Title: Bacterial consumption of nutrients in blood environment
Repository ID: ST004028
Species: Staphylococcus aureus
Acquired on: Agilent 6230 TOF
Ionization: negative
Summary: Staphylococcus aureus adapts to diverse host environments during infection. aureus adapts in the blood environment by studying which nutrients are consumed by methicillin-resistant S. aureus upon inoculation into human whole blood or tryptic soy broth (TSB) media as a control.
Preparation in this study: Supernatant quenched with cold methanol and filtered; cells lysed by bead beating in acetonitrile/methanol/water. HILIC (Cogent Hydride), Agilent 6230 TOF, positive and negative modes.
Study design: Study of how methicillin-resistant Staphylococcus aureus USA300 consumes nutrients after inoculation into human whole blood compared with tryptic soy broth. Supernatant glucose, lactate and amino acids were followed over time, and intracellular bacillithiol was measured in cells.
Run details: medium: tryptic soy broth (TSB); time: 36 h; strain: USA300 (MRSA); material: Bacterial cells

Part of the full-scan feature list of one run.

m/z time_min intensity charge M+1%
248.056 4.89 3.4e4 - -
226.071 4.89 3.1e4 - -
592.298 4.89 2.7e4 - -
619.282 4.89 2.6e4 - -
279.991 4.89 2.5e4 - -
702.385 4.89 2.4e4 - -
719.404 4.89 1.7e4 - -
570.309 4.89 1.5e4 - -
736.378 4.89 1.4e4 - -
673.365 4.89 1.0e4 - -
487.241 4.91 5.2e4 - -
748.317 4.91 3.7e4 - -
782.429 4.91 3.7e4 - -
607.214 4.91 3.3e4 - -
586.295 4.91 3.1e4 - -
996.530 4.91 2.5e4 1 54
548.279 4.91 2.5e4 - -
683.346 4.91 2.3e4 1 60
400.164 4.91 2.0e4 - -
685.358 4.91 1.9e4 - -
915.538 4.91 1.9e4 - -
636.317 4.91 1.8e4 - -
311.160 4.91 1.7e4 - -
1095.668 4.91 1.6e4 1 66
537.230 4.91 1.5e4 - -
737.375 4.91 1.3e4 - -
593.277 4.91 1.2e4 - -
538.249 4.91 1.1e4 - -
771.334 4.91 1.0e4 - -
1159.673 4.93 4.8e4 1 72
287.125 4.93 4.4e4 - -
521.239 4.93 4.3e4 - -
380.163 4.93 3.8e4 - -
730.326 4.93 3.4e4 - -
514.282 4.93 3.2e4 - -
529.253 4.93 3.0e4 - -
469.231 4.93 3.0e4 - -
277.113 4.93 2.5e4 - -
502.248 4.93 2.4e4 - -
604.278 4.93 2.4e4 - -
512.257 4.93 1.9e4 - -
531.232 4.93 1.8e4 - -
578.284 4.93 1.8e4 - -
314.168 4.93 1.6e4 - -
385.181 4.93 1.6e4 - -
627.319 4.93 1.5e4 - -
176.053 4.93 1.5e4 - -
770.460 4.93 1.4e4 - -
727.365 4.93 1.4e4 - -
557.260 4.93 1.3e4 - -
765.352 4.93 1.2e4 - -
414.168 4.93 1.1e4 - -
703.379 4.93 1.1e4 - -
571.282 4.93 1.1e4 - -
728.365 4.93 1.0e4 - -
538.358 4.94 3.8e4 - -
818.324 4.94 3.7e4 - -
421.210 4.94 3.5e4 - -
313.092 4.94 3.4e4 - -
88.040 4.94 3.2e4 - -
511.236 4.94 2.9e4 - -
368.175 4.94 2.6e4 - -
246.024 4.94 2.4e4 - -
768.309 4.94 2.2e4 - -
769.320 4.94 2.0e4 1 61
560.286 4.94 2.0e4 - -
301.139 4.94 1.8e4 - -
315.154 4.94 1.8e4 - -
608.278 4.94 1.7e4 - -
359.190 4.94 1.4e4 - -
549.259 4.94 1.3e4 - -
733.393 4.96 3.8e4 1 39
166.062 4.96 3.6e4 - -
416.186 4.96 2.2e4 - -
461.083 4.96 2.1e4 - -
261.179 4.96 1.7e4 - -
595.376 4.96 1.7e4 - -
180.973 4.96 1.4e4 - -
587.287 4.96 1.3e4 - -
667.377 4.96 9.2e3 - -
230.011 4.98 5.2e4 1 22
389.167 4.98 5.0e4 - -
270.143 4.98 4.9e4 - -
268.127 4.98 4.9e4 1 25
427.197 4.98 4.1e4 - -
408.186 4.98 4.0e4 - -
439.289 4.98 4.0e4 1 27
216.086 4.98 3.8e4 - -
130.086 4.98 3.5e4 - -
539.142 4.98 3.0e4 - -
322.068 4.98 2.6e4 - -
477.234 4.98 2.6e4 - -
606.301 4.98 2.6e4 - -
609.314 4.98 2.4e4 - -
306.109 4.98 2.3e4 - -
610.297 4.98 2.3e4 - -
176.089 4.98 1.8e4 - -
499.230 4.98 1.6e4 - -
468.213 4.98 1.4e4 - -
340.148 4.98 1.3e4 - -
631.330 4.98 1.3e4 - -
480.229 4.98 1.2e4 - -
254.970 4.98 1.0e4 - -
333.144 4.98 9.5e3 - -
998.452 4.99 4.0e4 1 57
171.005 4.99 2.0e4 - -
274.104 4.99 1.8e4 - -
577.320 4.99 1.7e4 - -
320.135 4.99 1.6e4 - -
512.240 4.99 1.5e4 - -
232.113 4.99 1.4e4 - -
273.122 4.99 1.3e4 - -
396.034 4.99 1.3e4 - -
611.290 4.99 1.0e4 - -
314.103 4.99 9.0e3 - -
655.177 5.01 3.0e4 - -
275.117 5.01 2.2e4 - -
315.091 5.01 1.7e4 - -
184.986 5.01 1.6e4 - -
309.051 5.01 1.6e4 - -
258.021 5.01 1.4e4 - -
597.284 5.01 1.0e4 - -
367.162 5.03 5.2e4 - -
467.216 5.03 4.4e4 - -
339.130 5.03 1.7e4 - -
612.284 5.03 1.6e4 - -
342.125 5.03 1.5e4 - -
201.083 5.03 1.5e4 - -
356.138 5.03 1.4e4 - -
267.092 5.03 1.4e4 - -
455.103 5.03 1.2e4 - -
128.034 5.03 1.2e4 - -
614.295 5.03 1.1e4 - -
283.081 5.03 1.0e4 - -
287.120 5.04 3.1e4 - -
291.114 5.04 3.0e4 - -
202.069 5.04 2.6e4 - -
182.022 5.04 2.5e4 - -
384.147 5.04 2.3e4 - -
174.072 5.04 2.2e4 - -
209.039 5.04 2.1e4 - -
176.051 5.04 1.9e4 - -
244.027 5.04 1.7e4 - -
440.191 5.04 1.7e4 - -
692.391 5.04 1.6e4 - -
540.245 5.04 1.5e4 - -
239.981 5.04 1.4e4 - -
343.115 5.04 1.4e4 - -
385.144 5.04 1.3e4 - -
598.277 5.04 1.2e4 - -
819.421 5.04 1.1e4 - -
216.032 5.04 1.1e4 - -
565.260 5.04 1.1e4 - -
958.972 5.04 9.0e3 - -
790.296 5.06 4.8e4 1 41
260.037 5.06 4.1e4 - -
194.048 5.06 3.4e4 - -
630.306 5.06 3.2e4 - -
933.474 5.06 2.7e4 1 58
522.247 5.06 2.5e4 - -
752.389 5.06 2.5e4 - -
718.401 5.06 2.1e4 - -
625.269 5.06 2.0e4 - -
297.097 5.06 1.9e4 - -
535.257 5.06 1.7e4 - -
371.159 5.06 1.7e4 - -
247.967 5.06 1.6e4 - -
538.259 5.06 1.4e4 - -
636.302 5.06 1.1e4 - -
654.288 5.06 1.1e4 - -
371.222 5.06 1.1e4 - -
599.326 5.06 8.6e3 - -
417.210 5.08 4.5e4 - -
497.215 5.08 4.5e4 - -
558.299 5.08 4.3e4 - -
392.116 5.08 4.3e4 - -
619.277 5.08 4.2e4 - -
574.272 5.08 3.8e4 1 38
472.246 5.08 3.1e4 - -
452.186 5.08 2.7e4 - -
592.276 5.08 2.7e4 - -
500.278 5.08 2.6e4 - -
689.342 5.08 2.6e4 - -
506.246 5.08 2.3e4 - -
723.316 5.08 2.2e4 - -
588.286 5.08 2.2e4 - -
594.269 5.08 2.1e4 - -
395.180 5.08 1.9e4 - -
102.055 5.08 1.9e4 - -
615.315 5.08 1.9e4 - -
504.262 5.08 1.8e4 - -
631.321 5.08 1.8e4 - -
559.290 5.08 1.8e4 - -
564.270 5.08 1.7e4 - -
542.265 5.08 1.7e4 - -
625.356 5.08 1.7e4 - -
570.287 5.08 1.5e4 - -
788.395 5.08 1.5e4 - -
289.112 5.08 1.5e4 - -
687.344 5.08 1.5e4 - -
624.275 5.08 1.4e4 - -
661.327 5.08 1.3e4 - -
691.318 5.08 1.3e4 - -
869.495 5.08 1.2e4 - -
580.265 5.08 1.2e4 - -
719.376 5.08 1.2e4 - -
804.401 5.08 1.1e4 - -
1129.630 5.08 1.0e4 - -
382.139 5.08 9.6e3 - -
516.264 5.09 4.7e4 - -
172.020 5.09 4.5e4 - -
682.376 5.09 4.3e4 - -
422.190 5.09 3.8e4 - -
663.303 5.09 3.8e4 - -
492.248 5.09 3.6e4 - -
433.215 5.09 3.2e4 - -
449.221 5.09 2.9e4 - -
675.290 5.09 2.7e4 - -
349.159 5.09 2.5e4 - -
478.229 5.09 2.0e4 - -
771.447 5.09 1.9e4 - -
458.246 5.09 1.8e4 - -
831.451 5.09 1.6e4 - -
450.216 5.09 1.5e4 - -
548.263 5.09 1.5e4 - -
662.311 5.09 1.4e4 - -
526.319 5.11 2.6e4 1 54
843.465 5.11 2.2e4 - -
857.480 5.11 1.0e4 - -
988.527 5.11 7.7e3 - -
301.065 5.13 1.8e4 - -
484.276 5.13 1.6e4 - -
337.063 5.13 6.0e3 - -
482.296 5.14 3.6e4 1 29
470.265 5.14 1.2e4 - -
216.031 5.14 1.0e4 - -
239.039 5.14 1.0e4 - -
551.317 5.16 4.6e4 - -
215.102 5.16 2.1e4 - -
295.138 5.18 4.9e4 - -
628.264 5.18 4.0e4 - -
704.357 5.18 1.8e4 - -
84.009 5.18 8.7e3 - -
477.233 5.18 8.3e3 - -
200.016 5.19 2.8e4 - -
162.066 5.19 2.7e4 - -
561.936 5.19 1.6e4 - -
268.004 5.19 1.5e4 - -
820.938 5.19 1.3e4 - -
684.963 5.19 1.2e4 - -
132.922 5.19 1.1e4 - -
698.977 5.19 1.0e4 - -
495.017 5.19 9.1e3 - -
548.991 5.19 9.1e3 - -
168.027 5.19 9.0e3 - -
359.043 5.19 8.6e3 - -
413.016 5.19 8.5e3 - -
670.939 5.19 8.3e3 - -
345.029 5.19 7.1e3 - -
371.989 5.21 4.4e4 - -
439.976 5.21 3.0e4 - -
289.986 5.21 2.7e4 - -
357.973 5.21 2.1e4 - -
847.901 5.21 2.1e4 - -
221.999 5.21 1.9e4 - -
629.923 5.21 1.8e4 - -
425.961 5.21 1.8e4 - -
493.948 5.21 1.7e4 - -
697.910 5.21 1.5e4 - -
765.898 5.21 1.4e4 - -
752.952 5.21 1.3e4 - -
766.963 5.21 1.2e4 - -
834.951 5.21 1.1e4 - -
833.885 5.21 1.1e4 - -
387.114 5.21 1.0e4 - -
616.978 5.21 9.9e3 - -
902.939 5.21 9.7e3 - -
630.990 5.21 9.3e3 - -
481.003 5.21 9.2e3 - -
970.926 5.21 7.8e3 - -
563.003 5.21 7.6e3 - -
738.925 5.21 7.5e3 - -
427.030 5.21 7.3e3 - -
1024.895 5.21 7.1e3 - -
901.873 5.21 7.1e3 - -
874.898 5.21 6.9e3 - -
507.964 5.23 3.1e4 1 12
643.939 5.23 3.0e4 1 23
711.926 5.23 3.0e4 1 23
575.951 5.23 2.8e4 1 15
779.913 5.23 2.8e4 1 20
915.888 5.23 1.5e4 - -
983.876 5.23 1.2e4 - -
1051.863 5.23 1.1e4 - -
1119.853 5.23 9.2e3 - -
1187.837 5.23 8.2e3 - -
813.904 5.23 6.4e3 - -
1010.869 5.23 5.8e3 - -
704.921 5.23 5.8e3 - -
820.381 5.24 9.1e3 - -
752.393 5.24 8.9e3 - -
718.399 5.24 8.8e3 - -
786.388 5.24 8.8e3 - -
922.363 5.24 8.7e3 - -
956.355 5.24 8.4e3 - -
684.406 5.24 8.2e3 - -
854.376 5.24 8.0e3 - -
650.413 5.24 7.9e3 - -
1024.340 5.24 7.3e3 - -
888.369 5.24 7.3e3 - -
1092.330 5.24 6.4e3 - -
1058.337 5.26 6.9e3 - -
813.372 5.26 6.8e3 - -
643.403 5.26 6.5e3 - -
990.351 5.26 6.1e3 - -
1166.793 5.28 1.4e4 - -
431.026 5.29 4.5e4 - -
364.048 5.29 1.0e4 - -
840.333 5.29 8.1e3 - -
770.963 5.29 7.8e3 - -
593.217 5.29 6.3e3 - -
838.952 5.29 6.1e3 - -
499.014 5.31 2.5e4 - -
567.001 5.31 1.7e4 - -
525.230 5.31 1.2e4 - -
1134.336 5.31 1.1e4 1 31
634.989 5.31 9.6e3 - -
702.978 5.31 9.4e3 - -
318.067 5.31 9.2e3 - -
1134.846 5.31 6.9e3 - -
1066.855 5.31 6.5e3 - -
862.388 5.33 1.8e4 1 15
1135.882 5.33 1.7e4 1 34
726.414 5.33 1.7e4 - -
930.376 5.33 1.5e4 - -
828.395 5.33 1.5e4 1 24
794.400 5.33 1.5e4 - -
896.382 5.33 1.4e4 1 22
658.427 5.33 1.3e4 - -
1066.350 5.33 1.1e4 1 27
1100.345 5.33 1.1e4 - -
862.887 5.33 8.8e3 - -
1168.331 5.33 8.0e3 - -
1101.887 5.33 7.9e3 - -
998.860 5.33 6.1e3 2 73
692.925 5.33 5.9e3 2 61
727.957 5.34 5.3e4 - -
523.995 5.34 5.1e4 1 15
795.944 5.34 4.2e4 1 19
162.075 5.34 3.3e4 - -
863.932 5.34 3.3e4 1 21
255.131 5.34 3.1e4 - -
931.919 5.34 2.7e4 1 20
999.908 5.34 2.3e4 1 25
391.107 5.34 1.8e4 - -
1067.893 5.34 1.8e4 - -
459.094 5.34 1.7e4 - -
323.119 5.34 1.6e4 - -
760.408 5.34 1.6e4 - -
731.043 5.34 1.5e4 - -
663.056 5.34 1.5e4 - -
964.369 5.34 1.5e4 1 17
692.420 5.34 1.4e4 1 25
527.081 5.34 1.4e4 - -
998.363 5.34 1.2e4 1 37
292.138 5.34 1.1e4 - -
1032.357 5.34 1.1e4 - -
595.069 5.34 1.0e4 - -
829.938 5.34 9.1e3 - -
897.925 5.34 8.9e3 - -
1169.876 5.34 8.2e3 - -
726.900 5.34 7.1e3 - -
360.128 5.34 7.0e3 - -
806.203 5.34 6.6e3 - -
447.188 5.34 6.0e3 - -
633.324 5.36 2.0e4 1 35
701.311 5.36 1.4e4 1 33
534.253 5.36 1.2e4 1 28
602.241 5.36 1.1e4 1 33
428.113 5.36 9.7e3 - -
512.273 5.36 9.3e3 - -
360.125 5.36 8.9e3 - -
738.215 5.36 8.8e3 1 29
496.100 5.36 7.3e3 - -
215.996 5.36 6.0e3 - -
670.229 5.38 1.2e4 - -
210.087 5.38 1.1e4 - -
292.052 5.38 9.9e3 - -
278.076 5.38 9.1e3 - -
224.064 5.38 8.0e3 - -
622.890 5.39 2.5e4 - -
793.363 5.39 8.1e3 - -
1167.292 5.39 7.9e3 - -
1019.484 5.39 6.3e3 - -
996.821 5.41 4.4e4 1 19
1064.809 5.41 3.6e4 1 26
690.878 5.41 3.2e4 1 12
758.865 5.41 2.7e4 - -
826.852 5.41 2.6e4 - -
894.840 5.41 2.6e4 1 18
